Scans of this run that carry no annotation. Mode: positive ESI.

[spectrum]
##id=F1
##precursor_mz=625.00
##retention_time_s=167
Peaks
(127.040, 5)
(156.066, 4)
(219.098, 4)
(261.131, 30)
(273.094, 8)
(275.111, 6)
(313.126, 14)
(315.106, 4)
(375.126, 100)
(376.130, 14)
(419.152, 25)
(420.157, 4)
(525.088, 4)
(579.190, 6)

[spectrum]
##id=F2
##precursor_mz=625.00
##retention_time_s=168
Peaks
(127.040, 5)
(156.066, 3)
(231.086, 3)
(261.132, 24)
(273.095, 7)
(275.110, 6)
(313.126, 14)
(315.106, 4)
(375.127, 100)
(375.323, 3)
(376.131, 14)
(419.153, 20)
(420.158, 3)
(579.190, 5)

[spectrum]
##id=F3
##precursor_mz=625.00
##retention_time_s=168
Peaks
(127.040, 5)
(187.070, 3)
(231.085, 4)
(261.132, 24)
(273.094, 8)
(275.111, 7)
(313.126, 14)
(315.106, 4)
(375.126, 100)
(376.130, 14)
(419.153, 21)
(420.157, 3)
(525.089, 4)
(579.190, 4)

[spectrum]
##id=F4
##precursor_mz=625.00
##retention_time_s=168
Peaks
(127.040, 5)
(187.070, 4)
(261.132, 34)
(262.136, 4)
(273.095, 11)
(275.110, 12)
(313.126, 13)
(315.107, 4)
(375.127, 100)
(376.130, 14)
(419.153, 26)
(420.156, 4)
(525.088, 5)
(579.190, 5)

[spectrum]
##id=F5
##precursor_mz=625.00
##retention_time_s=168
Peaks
(127.040, 6)
(156.066, 5)
(261.132, 62)
(262.135, 7)
(273.095, 16)
(275.110, 23)
(313.126, 13)
(357.152, 6)
(375.127, 100)
(376.130, 14)
(419.153, 42)
(420.158, 7)
(525.089, 8)
(579.192, 7)

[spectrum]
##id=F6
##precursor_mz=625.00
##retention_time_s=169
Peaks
(84.960, 7)
(136.063, 10)
(261.132, 100)
(262.136, 13)
(273.095, 24)
(275.111, 32)
(313.126, 10)
(357.151, 8)
(375.127, 83)
(376.130, 11)
(419.153, 65)
(420.157, 10)
(525.089, 13)
(579.190, 9)

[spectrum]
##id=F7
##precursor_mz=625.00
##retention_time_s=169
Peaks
(84.960, 7)
(136.063, 10)
(156.067, 7)
(261.132, 100)
(262.136, 13)
(273.095, 18)
(275.111, 23)
(281.101, 7)
(357.152, 9)
(375.127, 38)
(419.153, 67)
(420.156, 11)
(525.089, 13)
(579.190, 8)

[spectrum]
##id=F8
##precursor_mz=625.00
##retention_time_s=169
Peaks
(84.960, 6)
(136.063, 6)
(151.040, 7)
(156.067, 6)
(261.132, 100)
(262.136, 13)
(273.095, 14)
(275.111, 14)
(357.153, 9)
(375.127, 17)
(419.153, 67)
(420.157, 11)
(525.088, 12)
(579.190, 7)

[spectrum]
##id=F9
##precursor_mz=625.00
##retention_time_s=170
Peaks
(151.040, 7)
(156.067, 5)
(201.048, 5)
(261.132, 100)
(262.137, 14)
(273.095, 9)
(275.111, 7)
(279.095, 5)
(357.153, 8)
(375.127, 6)
(419.153, 67)
(420.156, 11)
(525.090, 11)
(579.191, 7)

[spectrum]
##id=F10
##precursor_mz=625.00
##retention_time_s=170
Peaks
(84.960, 4)
(151.040, 6)
(156.066, 4)
(202.071, 3)
(261.132, 100)
(262.137, 13)
(273.095, 6)
(275.110, 4)
(279.095, 4)
(357.152, 7)
(419.153, 54)
(420.156, 9)
(525.089, 10)
(579.190, 5)

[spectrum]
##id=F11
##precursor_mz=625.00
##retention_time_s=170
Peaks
(84.960, 4)
(151.040, 5)
(156.067, 4)
(202.071, 3)
(261.132, 100)
(261.295, 3)
(262.137, 13)
(273.096, 4)
(279.095, 3)
(357.153, 6)
(419.153, 42)
(420.157, 7)
(525.089, 8)
(579.191, 4)

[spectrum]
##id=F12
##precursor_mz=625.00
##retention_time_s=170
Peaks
(84.960, 3)
(108.021, 3)
(151.040, 4)
(156.067, 3)
(261.132, 100)
(261.295, 4)
(262.136, 13)
(273.096, 4)
(277.100, 3)
(357.152, 6)
(419.153, 38)
(420.156, 6)
(525.089, 8)
(579.192, 3)

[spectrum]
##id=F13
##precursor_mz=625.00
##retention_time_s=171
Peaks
(84.960, 3)
(108.021, 3)
(151.040, 5)
(261.131, 100)
(261.295, 4)
(262.135, 12)
(273.095, 4)
(277.099, 3)
(357.153, 6)
(419.153, 43)
(420.156, 7)
(525.089, 10)
(527.086, 3)
(579.190, 4)

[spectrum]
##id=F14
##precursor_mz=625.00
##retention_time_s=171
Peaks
(84.960, 5)
(108.021, 5)
(151.040, 8)
(261.132, 100)
(262.136, 11)
(273.095, 7)
(279.095, 5)
(281.148, 4)
(357.153, 10)
(419.153, 61)
(420.157, 10)
(525.089, 14)
(527.087, 4)
(579.192, 5)

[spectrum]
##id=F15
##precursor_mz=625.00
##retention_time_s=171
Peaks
(108.021, 9)
(151.039, 13)
(261.132, 98)
(262.135, 11)
(273.095, 12)
(279.095, 8)
(281.148, 9)
(357.152, 14)
(419.153, 100)
(420.156, 15)
(525.089, 26)
(527.087, 9)
(579.190, 12)
(581.206, 10)

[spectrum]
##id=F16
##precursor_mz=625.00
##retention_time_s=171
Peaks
(108.021, 9)
(151.040, 14)
(261.131, 53)
(273.095, 12)
(279.095, 8)
(281.148, 11)
(357.153, 16)
(419.152, 100)
(420.156, 16)
(455.116, 8)
(525.088, 29)
(527.086, 10)
(579.189, 13)
(581.204, 15)

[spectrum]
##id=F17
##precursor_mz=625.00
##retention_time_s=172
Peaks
(108.021, 10)
(151.040, 18)
(261.132, 26)
(273.095, 10)
(281.149, 14)
(341.055, 9)
(357.153, 15)
(419.153, 100)
(420.156, 16)
(455.117, 11)
(525.089, 43)
(527.087, 15)
(579.191, 15)
(581.205, 17)

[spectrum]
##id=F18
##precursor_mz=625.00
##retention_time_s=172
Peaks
(108.021, 12)
(151.039, 18)
(261.132, 12)
(281.148, 13)
(341.054, 14)
(357.152, 15)
(419.153, 100)
(420.157, 15)
(455.116, 14)
(525.089, 64)
(526.092, 13)
(527.086, 22)
(579.190, 17)
(581.205, 13)

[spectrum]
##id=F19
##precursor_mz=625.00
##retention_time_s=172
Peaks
(151.039, 19)
(180.021, 15)
(222.032, 12)
(281.148, 15)
(341.054, 21)
(357.152, 15)
(419.153, 100)
(420.157, 17)
(455.117, 16)
(525.088, 92)
(526.091, 18)
(527.086, 33)
(541.057, 13)
(579.189, 20)

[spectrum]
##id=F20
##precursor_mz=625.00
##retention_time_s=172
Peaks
(151.039, 18)
(180.021, 16)
(222.032, 13)
(281.147, 15)
(341.054, 23)
(357.152, 16)
(419.152, 100)
(420.157, 16)
(455.117, 17)
(525.088, 100)
(526.092, 19)
(527.085, 34)
(541.058, 13)
(579.189, 20)

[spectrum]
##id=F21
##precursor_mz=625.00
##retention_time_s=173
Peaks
(108.021, 12)
(151.039, 18)
(180.022, 13)
(222.033, 12)
(281.148, 18)
(341.054, 18)
(357.153, 16)
(419.153, 100)
(420.157, 16)
(455.117, 18)
(525.089, 83)
(526.092, 16)
(527.087, 28)
(579.190, 21)

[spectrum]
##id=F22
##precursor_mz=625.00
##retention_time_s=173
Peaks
(108.021, 12)
(151.039, 17)
(180.022, 8)
(281.147, 20)
(341.055, 14)
(357.153, 16)
(393.248, 11)
(419.153, 100)
(420.157, 17)
(455.117, 18)
(525.089, 56)
(526.093, 12)
(527.086, 20)
(579.190, 22)

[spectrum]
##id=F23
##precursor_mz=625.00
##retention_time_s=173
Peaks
(108.021, 12)
(127.040, 9)
(151.039, 18)
(273.095, 8)
(281.147, 25)
(341.054, 9)
(357.152, 15)
(393.247, 12)
(419.153, 100)
(420.155, 16)
(455.117, 21)
(525.088, 38)
(527.086, 12)
(579.191, 28)

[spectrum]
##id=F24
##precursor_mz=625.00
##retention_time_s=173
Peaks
(84.960, 7)
(108.021, 12)
(127.040, 9)
(151.039, 17)
(273.095, 7)
(279.095, 7)
(281.148, 26)
(357.152, 15)
(393.248, 12)
(419.153, 100)
(420.157, 17)
(455.117, 21)
(525.089, 22)
(579.190, 36)

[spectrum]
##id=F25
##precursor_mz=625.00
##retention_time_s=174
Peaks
(108.021, 11)
(127.040, 8)
(151.039, 16)
(204.981, 7)
(273.095, 7)
(281.148, 21)
(357.152, 15)
(393.247, 13)
(419.153, 100)
(420.156, 16)
(455.117, 23)
(525.088, 14)
(579.190, 44)
(580.194, 9)

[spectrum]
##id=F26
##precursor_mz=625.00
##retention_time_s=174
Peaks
(108.021, 10)
(127.040, 7)
(151.040, 15)
(204.981, 9)
(273.096, 9)
(281.148, 14)
(357.152, 15)
(393.247, 12)
(419.153, 100)
(420.156, 17)
(455.116, 22)
(525.089, 9)
(579.190, 46)
(580.193, 10)

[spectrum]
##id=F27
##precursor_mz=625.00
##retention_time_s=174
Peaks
(108.021, 9)
(127.040, 8)
(151.039, 14)
(204.981, 9)
(273.095, 10)
(281.148, 11)
(357.152, 16)
(393.247, 12)
(419.153, 100)
(420.156, 16)
(455.116, 23)
(525.090, 7)
(579.190, 43)
(580.195, 9)

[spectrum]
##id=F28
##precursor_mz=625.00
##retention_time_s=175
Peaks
(108.021, 9)
(127.039, 8)
(151.039, 13)
(204.981, 8)
(273.095, 12)
(281.148, 7)
(357.152, 15)
(393.247, 13)
(419.153, 100)
(420.156, 16)
(455.117, 22)
(525.089, 6)
(579.190, 42)
(580.194, 9)

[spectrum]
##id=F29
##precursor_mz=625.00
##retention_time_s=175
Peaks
(84.961, 6)
(108.021, 10)
(127.040, 8)
(151.039, 14)
(273.095, 14)
(275.110, 6)
(281.148, 6)
(357.152, 16)
(393.248, 13)
(419.153, 100)
(420.156, 16)
(455.116, 23)
(579.190, 43)
(580.193, 9)

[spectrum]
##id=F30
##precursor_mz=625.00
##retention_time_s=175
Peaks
(84.960, 6)
(108.021, 10)
(127.040, 8)
(151.039, 14)
(273.095, 14)
(357.152, 15)
(359.131, 6)
(393.247, 13)
(417.137, 6)
(419.153, 100)
(420.157, 17)
(455.117, 24)
(579.190, 44)
(580.194, 10)

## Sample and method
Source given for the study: cover crops
Preparation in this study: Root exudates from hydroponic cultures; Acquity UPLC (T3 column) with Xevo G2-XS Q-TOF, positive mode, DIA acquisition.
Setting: hydroponic
Material: root exudate
Method: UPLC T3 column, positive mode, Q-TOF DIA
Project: CoverCrop RootExudates LCMS/MS DIA
Keywords: cover crops, root exudates
Repository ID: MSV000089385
